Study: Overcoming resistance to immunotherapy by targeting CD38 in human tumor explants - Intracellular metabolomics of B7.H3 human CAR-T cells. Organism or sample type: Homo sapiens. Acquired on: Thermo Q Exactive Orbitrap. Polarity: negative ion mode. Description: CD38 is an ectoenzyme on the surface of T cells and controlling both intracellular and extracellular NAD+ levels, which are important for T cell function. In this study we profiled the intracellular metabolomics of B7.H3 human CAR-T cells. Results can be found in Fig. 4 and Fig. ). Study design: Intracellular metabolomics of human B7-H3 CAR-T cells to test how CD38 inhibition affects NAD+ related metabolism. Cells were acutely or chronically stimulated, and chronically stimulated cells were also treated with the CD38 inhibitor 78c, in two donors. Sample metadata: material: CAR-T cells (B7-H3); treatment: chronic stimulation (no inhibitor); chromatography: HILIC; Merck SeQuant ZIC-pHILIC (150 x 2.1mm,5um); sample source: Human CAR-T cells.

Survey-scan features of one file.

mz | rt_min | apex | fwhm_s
127.051 | 0.73 | 1.9e5 | 5
196.063 | 0.73 | 1.8e5 | 6
242.104 | 0.73 | 1.8e5 | 5
203.057 | 0.73 | 1.8e5 | 5
147.031 | 0.73 | 1.8e5 | 6
116.025 | 0.73 | 1.7e5 | 6
229.084 | 0.73 | 1.7e5 | 4
158.072 | 0.73 | 1.7e5 | 8
165.078 | 0.73 | 1.7e5 | 4
100.985 | 0.75 | 1.1e6 | 69
225.089 | 0.75 | 4.2e5 | 4
90.010 | 0.75 | 2.9e5 | 5
96.977 | 1.13 | 5.9e5 | 51
214.073 | 1.18 | 3.0e5 | 6
162.067 | 1.18 | 3.0e5 | 6
186.078 | 1.18 | 2.9e5 | 6
216.089 | 1.18 | 2.4e5 | 6
205.073 | 1.18 | 2.3e5 | 6
161.083 | 1.18 | 1.9e5 | 4
230.104 | 1.18 | 1.7e5 | 8
166.054 | 1.22 | 1.7e6 | 16
132.057 | 1.32 | 1.5e6 | 5
121.052 | 1.32 | 6.6e5 | 5
133.052 | 1.32 | 6.3e5 | 5
118.041 | 1.32 | 5.8e5 | 5
130.041 | 1.32 | 4.8e5 | 5
189.078 | 1.32 | 2.5e5 | 6
200.094 | 1.32 | 2.4e5 | 6
146.072 | 1.32 | 1.7e5 | 5
96.977 | 1.44 | 5.8e5 | 13
773.536 | 1.56 | 7.8e5 | 13
861.553 | 1.56 | 7.1e5 | 14
771.521 | 1.56 | 3.2e5 | 9
465.304 | 1.56 | 3.2e5 | 8
836.547 | 1.56 | 3.1e5 | 14
909.552 | 1.56 | 2.7e5 | 12
859.537 | 1.56 | 2.7e5 | 12
889.578 | 1.56 | 2.6e5 | 14
797.536 | 1.56 | 2.0e5 | 12
819.521 | 1.56 | 2.0e5 | 8
867.521 | 1.56 | 1.9e5 | 8
191.057 | 1.58 | 1.8e6 | 7
198.078 | 1.58 | 1.8e6 | 5
125.035 | 1.58 | 1.7e6 | 7
201.078 | 1.58 | 1.7e6 | 5
150.031 | 1.58 | 1.7e6 | 5
123.056 | 1.58 | 1.7e6 | 5
190.073 | 1.58 | 1.6e6 | 7
107.025 | 1.58 | 1.6e6 | 5
105.046 | 1.58 | 1.6e6 | 5
152.046 | 1.58 | 1.6e6 | 5
232.924 | 1.58 | 1.6e6 | 6
133.040 | 1.58 | 1.6e6 | 5
193.073 | 1.58 | 1.6e6 | 5
204.089 | 1.58 | 1.5e6 | 7
144.056 | 1.58 | 1.5e6 | 7
228.089 | 1.58 | 1.5e6 | 7
123.020 | 1.58 | 1.5e6 | 5
108.020 | 1.58 | 1.5e6 | 5
173.083 | 1.58 | 1.5e6 | 7
176.046 | 1.58 | 1.4e6 | 5
200.094 | 1.58 | 1.4e6 | 7
158.047 | 1.58 | 1.4e6 | 5
217.073 | 1.58 | 1.4e6 | 6
146.072 | 1.58 | 1.4e6 | 5
151.051 | 1.58 | 1.4e6 | 7
135.056 | 1.58 | 1.3e6 | 8
120.020 | 1.58 | 1.3e6 | 5
184.062 | 1.58 | 1.3e6 | 7
203.057 | 1.58 | 1.3e6 | 6
200.057 | 1.58 | 1.2e6 | 5
111.020 | 1.58 | 1.2e6 | 5
177.041 | 1.58 | 1.2e6 | 5
210.078 | 1.58 | 1.2e6 | 7
154.947 | 1.58 | 1.2e6 | 5
149.035 | 1.58 | 1.2e6 | 8
241.084 | 1.58 | 1.1e6 | 7
139.051 | 1.58 | 1.1e6 | 7
203.093 | 1.58 | 1.1e6 | 8
135.020 | 1.58 | 1.1e6 | 5
255.100 | 1.58 | 1.1e6 | 7
229.084 | 1.58 | 1.1e6 | 9
162.031 | 1.58 | 1.1e6 | 5
110.036 | 1.58 | 1.1e6 | 5
138.031 | 1.58 | 1.1e6 | 8
159.031 | 1.58 | 1.0e6 | 5
158.036 | 1.58 | 1.0e6 | 5
199.062 | 1.58 | 1.0e6 | 5
174.078 | 1.58 | 1.0e6 | 7
226.073 | 1.58 | 1.0e6 | 7
116.025 | 1.58 | 9.9e5 | 5
108.056 | 1.58 | 9.8e5 | 7
185.083 | 1.58 | 9.5e5 | 7
212.094 | 1.58 | 9.2e5 | 5
196.062 | 1.58 | 8.6e5 | 5
140.046 | 1.58 | 8.4e5 | 8
176.057 | 1.58 | 8.4e5 | 8
189.041 | 1.58 | 8.2e5 | 5
185.047 | 1.58 | 8.2e5 | 5
135.031 | 1.58 | 8.0e5 | 5
240.089 | 1.58 | 7.9e5 | 8
117.020 | 1.58 | 7.8e5 | 6
183.067 | 1.58 | 7.6e5 | 7
127.051 | 1.58 | 7.6e5 | 8
153.030 | 1.58 | 7.4e5 | 8
113.035 | 1.58 | 7.4e5 | 6
199.073 | 1.58 | 7.4e5 | 7
215.057 | 1.58 | 6.9e5 | 7
213.078 | 1.58 | 6.8e5 | 8
239.105 | 1.58 | 6.5e5 | 7
162.078 | 1.58 | 6.5e5 | 9
174.042 | 1.58 | 6.0e5 | 5
167.057 | 1.58 | 5.8e5 | 5
169.052 | 1.58 | 5.6e5 | 7
182.047 | 1.58 | 5.4e5 | 5
155.036 | 1.58 | 5.3e5 | 7
110.024 | 1.58 | 5.2e5 | 6
111.056 | 1.58 | 5.0e5 | 5
82.041 | 1.58 | 5.0e5 | 13
201.041 | 1.58 | 5.0e5 | 3
208.072 | 1.58 | 5.0e5 | 6
144.020 | 1.58 | 4.6e5 | 5
112.040 | 1.58 | 4.3e5 | 7
224.094 | 1.58 | 4.0e5 | 7
139.015 | 1.58 | 3.6e5 | 6
197.083 | 1.58 | 3.4e5 | 6
138.019 | 1.58 | 3.4e5 | 5
114.019 | 1.58 | 3.1e5 | 6
112.015 | 1.58 | 2.6e5 | 7
772.531 | 1.60 | 5.0e5 | 15
788.550 | 1.60 | 4.6e5 | 14
911.567 | 1.60 | 4.1e5 | 12
786.532 | 1.60 | 3.9e5 | 10
834.530 | 1.60 | 3.8e5 | 13
745.504 | 1.60 | 3.4e5 | 12
810.532 | 1.60 | 3.3e5 | 13
812.547 | 1.60 | 3.2e5 | 16
865.505 | 1.60 | 2.5e5 | 12
814.562 | 1.60 | 2.4e5 | 15
892.573 | 1.60 | 2.3e5 | 16
395.244 | 1.60 | 2.2e5 | 14
765.530 | 1.60 | 2.2e5 | 13
790.542 | 1.60 | 2.1e5 | 17
857.522 | 1.60 | 1.9e5 | 13
748.532 | 1.62 | 1.7e6 | 16
722.515 | 1.62 | 1.5e6 | 20
887.566 | 1.62 | 1.4e6 | 14
697.293 | 1.62 | 1.2e6 | 8
883.537 | 1.62 | 1.1e6 | 14
746.514 | 1.62 | 1.0e6 | 16
747.518 | 1.62 | 8.1e5 | 17
774.545 | 1.62 | 6.4e5 | 17
489.277 | 1.62 | 6.1e5 | 10
766.543 | 1.62 | 5.7e5 | 17
852.579 | 1.62 | 5.6e5 | 13
826.562 | 1.62 | 5.5e5 | 18
742.540 | 1.62 | 4.9e5 | 20
869.578 | 1.62 | 4.3e5 | 17
473.282 | 1.62 | 3.9e5 | 9
485.281 | 1.62 | 3.8e5 | 10
655.422 | 1.62 | 3.8e5 | 9
829.581 | 1.62 | 3.1e5 | 17
896.603 | 1.62 | 2.2e5 | 18
822.579 | 1.62 | 2.2e5 | 27
768.554 | 1.62 | 2.1e5 | 20
166.040 | 1.62 | 2.0e5 | 10
863.564 | 1.62 | 2.0e5 | 13
281.150 | 1.62 | 2.0e5 | 38
794.551 | 1.62 | 2.0e5 | 21
165.092 | 1.62 | 2.0e5 | 37
824.547 | 1.62 | 1.7e5 | 20
846.590 | 1.64 | 1.5e6 | 21
855.599 | 1.64 | 3.1e5 | 17
311.295 | 1.64 | 2.9e5 | 13
726.546 | 1.64 | 1.7e5 | 22
132.056 | 1.66 | 1.6e6 | 5
121.051 | 1.66 | 9.1e5 | 6
171.067 | 1.66 | 8.7e5 | 5
148.051 | 1.66 | 8.2e5 | 5
870.589 | 1.66 | 7.2e5 | 18
750.548 | 1.66 | 6.6e5 | 21
189.078 | 1.66 | 5.3e5 | 7
764.526 | 1.66 | 4.2e5 | 18
177.078 | 1.66 | 4.0e5 | 7
95.025 | 1.66 | 3.6e5 | 13
397.226 | 1.66 | 2.5e5 | 12
850.564 | 1.66 | 2.2e5 | 16
313.078 | 1.68 | 9.3e5 | 14
818.557 | 1.68 | 8.8e5 | 16
671.143 | 1.68 | 8.8e5 | 12
842.559 | 1.68 | 6.4e5 | 18
844.574 | 1.68 | 5.5e5 | 20
421.226 | 1.68 | 5.0e5 | 13
778.563 | 1.68 | 4.6e5 | 17
804.579 | 1.68 | 3.4e5 | 22
894.588 | 1.68 | 3.3e5 | 17
323.189 | 1.68 | 3.2e5 | 13
866.558 | 1.68 | 3.1e5 | 16
269.248 | 1.68 | 3.1e5 | 17
776.552 | 1.68 | 3.1e5 | 15
700.531 | 1.68 | 2.9e5 | 17
743.544 | 1.68 | 2.4e5 | 20
255.250 | 1.68 | 2.4e5 | 6
830.592 | 1.68 | 2.2e5 | 22
878.595 | 1.68 | 1.8e5 | 12
431.337 | 1.68 | 1.8e5 | 8
820.573 | 1.70 | 1.8e6 | 20
281.248 | 1.70 | 1.5e6 | 16
435.957 | 1.70 | 1.4e6 | 10
279.163 | 1.70 | 1.1e6 | 10
868.574 | 1.70 | 9.2e5 | 15
763.564 | 1.70 | 9.0e5 | 23
792.542 | 1.70 | 7.4e5 | 20
309.174 | 1.70 | 5.4e5 | 13
828.577 | 1.70 | 5.0e5 | 18
336.327 | 1.70 | 4.9e5 | 15
806.593 | 1.70 | 3.7e5 | 20
403.306 | 1.70 | 3.6e5 | 16
303.233 | 1.70 | 3.5e5 | 17
720.499 | 1.70 | 3.4e5 | 15
848.602 | 1.70 | 3.1e5 | 28
767.546 | 1.70 | 2.8e5 | 18
853.583 | 1.70 | 2.8e5 | 15
367.215 | 1.70 | 2.6e5 | 13
297.046 | 1.70 | 2.5e5 | 20
921.320 | 1.70 | 2.3e5 | 10
761.548 | 1.70 | 2.2e5 | 15
714.510 | 1.70 | 2.1e5 | 18
327.232 | 1.70 | 2.0e5 | 12
441.252 | 1.70 | 2.0e5 | 10
907.304 | 1.70 | 2.0e5 | 9
789.552 | 1.70 | 2.0e5 | 14
806.557 | 1.70 | 1.9e5 | 18
854.595 | 1.72 | 6.2e5 | 18
353.200 | 1.72 | 4.4e5 | 13
323.168 | 1.72 | 3.9e5 | 14
183.011 | 1.72 | 3.6e5 | 14
552.272 | 1.72 | 2.8e5 | 12
305.248 | 1.72 | 2.0e5 | 15
339.163 | 1.73 | 3.2e5 | 12
672.405 | 1.73 | 2.8e5 | 9
686.423 | 1.73 | 2.4e5 | 12
447.134 | 1.73 | 2.3e5 | 16
283.137 | 1.75 | 1.3e6 | 12
315.136 | 1.75 | 5.2e5 | 9
255.246 | 1.75 | 5.1e5 | 14
241.217 | 1.75 | 4.0e5 | 14
269.121 | 1.75 | 3.9e5 | 10
369.980 | 1.75 | 3.7e5 | 7
355.167 | 1.75 | 3.5e5 | 10
205.159 | 1.75 | 3.3e5 | 23
554.289 | 1.75 | 2.7e5 | 10
255.214 | 1.75 | 2.0e5 | 14
166.054 | 1.77 | 1.7e6 | 51
279.123 | 1.77 | 1.4e6 | 15
295.137 | 1.77 | 9.5e5 | 10
227.201 | 1.77 | 9.2e5 | 18
309.153 | 1.77 | 7.5e5 | 13
385.178 | 1.77 | 6.3e5 | 13
280.952 | 1.77 | 6.2e5 | 7
325.147 | 1.77 | 5.5e5 | 10
240.058 | 1.77 | 5.0e5 | 12
528.272 | 1.77 | 4.2e5 | 17
277.144 | 1.77 | 4.0e5 | 21
341.179 | 1.77 | 4.0e5 | 12
485.133 | 1.77 | 3.9e5 | 15
255.221 | 1.77 | 3.9e5 | 16
311.132 | 1.77 | 3.3e5 | 9
133.066 | 1.77 | 2.9e5 | 16
269.131 | 1.77 | 2.6e5 | 7
269.211 | 1.79 | 7.2e5 | 18
327.163 | 1.79 | 5.8e5 | 13
221.154 | 1.79 | 4.1e5 | 22
209.085 | 1.79 | 3.6e5 | 8
253.217 | 1.79 | 3.6e5 | 22
471.118 | 1.79 | 3.5e5 | 16
224.027 | 1.79 | 3.1e5 | 14
307.137 | 1.79 | 2.0e5 | 12
293.121 | 1.79 | 1.9e5 | 13
299.258 | 1.79 | 1.9e5 | 20
249.153 | 1.79 | 1.9e5 | 9
337.053 | 1.79 | 1.7e5 | 8
236.105 | 1.81 | 5.5e5 | 31
297.243 | 1.81 | 5.4e5 | 22
313.148 | 1.81 | 4.6e5 | 9
269.085 | 1.81 | 3.0e5 | 10
281.142 | 1.81 | 2.2e5 | 8
267.105 | 1.81 | 2.2e5 | 9
223.028 | 1.83 | 1.8e6 | 14
216.124 | 1.83 | 1.5e6 | 10
257.175 | 1.83 | 6.1e5 | 9
271.227 | 1.83 | 4.1e5 | 15
225.025 | 1.83 | 2.4e5 | 9
283.191 | 1.83 | 2.0e5 | 17
313.238 | 1.83 | 1.8e5 | 17
228.205 | 1.83 | 1.8e5 | 14
199.170 | 1.85 | 5.8e5 | 13
255.069 | 1.85 | 4.6e5 | 7
193.090 | 1.87 | 2.5e5 | 7
299.026 | 1.87 | 2.3e5 | 10
134.036 | 1.89 | 1.8e6 | 5
118.041 | 1.89 | 1.7e6 | 5
171.067 | 1.89 | 1.7e6 | 5
122.036 | 1.89 | 1.6e6 | 5
133.052 | 1.89 | 1.6e6 | 5
157.052 | 1.89 | 1.6e6 | 5
120.056 | 1.89 | 1.4e6 | 5
175.062 | 1.89 | 1.3e6 | 5
130.041 | 1.89 | 1.3e6 | 5
136.051 | 1.89 | 1.2e6 | 5
159.067 | 1.89 | 1.2e6 | 5
147.067 | 1.89 | 1.1e6 | 5
189.078 | 1.89 | 1.0e6 | 5
119.025 | 1.89 | 9.0e5 | 5
177.078 | 1.89 | 8.6e5 | 7
232.924 | 1.89 | 8.6e5 | 8
150.067 | 1.89 | 8.5e5 | 5
202.073 | 1.89 | 8.3e5 | 5
187.062 | 1.89 | 8.1e5 | 5
162.067 | 1.89 | 8.0e5 | 5
186.078 | 1.89 | 7.9e5 | 6
161.047 | 1.89 | 7.8e5 | 6
172.063 | 1.89 | 7.8e5 | 5
160.051 | 1.89 | 7.6e5 | 5
149.047 | 1.89 | 7.4e5 | 5
216.089 | 1.89 | 7.3e5 | 7
214.073 | 1.89 | 6.7e5 | 5
201.078 | 1.89 | 6.6e5 | 7
173.046 | 1.89 | 6.6e5 | 5
121.040 | 1.89 | 6.6e5 | 5
105.045 | 1.89 | 6.3e5 | 5
198.078 | 1.89 | 6.3e5 | 8
135.067 | 1.89 | 5.8e5 | 9
179.057 | 1.89 | 5.7e5 | 8
228.089 | 1.89 | 5.5e5 | 6
173.083 | 1.89 | 5.3e5 | 6
146.036 | 1.89 | 5.3e5 | 5
200.094 | 1.89 | 5.1e5 | 9
133.040 | 1.89 | 5.1e5 | 6
190.073 | 1.89 | 5.0e5 | 10
164.046 | 1.89 | 5.0e5 | 6
144.056 | 1.89 | 4.9e5 | 7
166.062 | 1.89 | 4.9e5 | 6
174.067 | 1.89 | 4.7e5 | 6
241.054 | 1.89 | 4.7e5 | 15
150.031 | 1.89 | 4.6e5 | 6
210.078 | 1.89 | 4.6e5 | 5
225.089 | 1.89 | 4.5e5 | 8
137.035 | 1.89 | 4.4e5 | 9
191.057 | 1.89 | 4.2e5 | 8
125.035 | 1.89 | 4.2e5 | 7
108.020 | 1.89 | 4.1e5 | 9
116.025 | 1.89 | 4.1e5 | 8
184.062 | 1.89 | 4.1e5 | 9
199.062 | 1.89 | 4.0e5 | 7
152.046 | 1.89 | 4.0e5 | 7
178.062 | 1.89 | 4.0e5 | 8
255.100 | 1.89 | 3.9e5 | 7
158.047 | 1.89 | 3.9e5 | 8
138.067 | 1.89 | 3.9e5 | 9
196.063 | 1.89 | 3.7e5 | 6
212.094 | 1.89 | 3.7e5 | 7
183.067 | 1.89 | 3.6e5 | 8
108.056 | 1.89 | 3.6e5 | 7
174.078 | 1.89 | 3.5e5 | 8
200.057 | 1.89 | 3.5e5 | 7
226.073 | 1.89 | 3.5e5 | 8
188.057 | 1.89 | 3.3e5 | 6
123.020 | 1.89 | 3.2e5 | 12
203.093 | 1.89 | 3.2e5 | 7
223.073 | 1.89 | 3.1e5 | 12
242.104 | 1.89 | 3.1e5 | 8
248.079 | 1.89 | 3.0e5 | 13
160.063 | 1.89 | 2.8e5 | 8
182.047 | 1.89 | 2.8e5 | 8
138.031 | 1.89 | 2.6e5 | 6
169.052 | 1.89 | 2.4e5 | 6
215.093 | 1.89 | 2.1e5 | 8
269.139 | 1.89 | 2.0e5 | 9
172.051 | 1.89 | 2.0e5 | 7
201.067 | 1.91 | 2.0e5 | 15
253.144 | 1.91 | 1.7e5 | 21
222.040 | 1.93 | 9.9e5 | 10
367.064 | 1.93 | 8.1e5 | 9
185.154 | 1.93 | 6.6e5 | 12
299.114 | 1.93 | 6.5e5 | 10
433.030 | 1.93 | 2.3e5 | 10
385.075 | 1.93 | 1.7e5 | 8
261.058 | 1.93 | 1.7e5 | 7
365.117 | 1.93 | 1.7e5 | 7
166.040 | 1.95 | 1.9e6 | 7
498.289 | 1.95 | 9.2e5 | 13
329.125 | 1.95 | 5.7e5 | 13
281.059 | 1.95 | 3.1e5 | 9
401.110 | 1.95 | 2.8e5 | 10
483.169 | 1.95 | 2.2e5 | 14
209.094 | 1.95 | 2.1e5 | 6
149.009 | 1.97 | 1.7e6 | 8
385.115 | 1.97 | 2.8e5 | 12
201.022 | 1.97 | 2.0e5 | 8
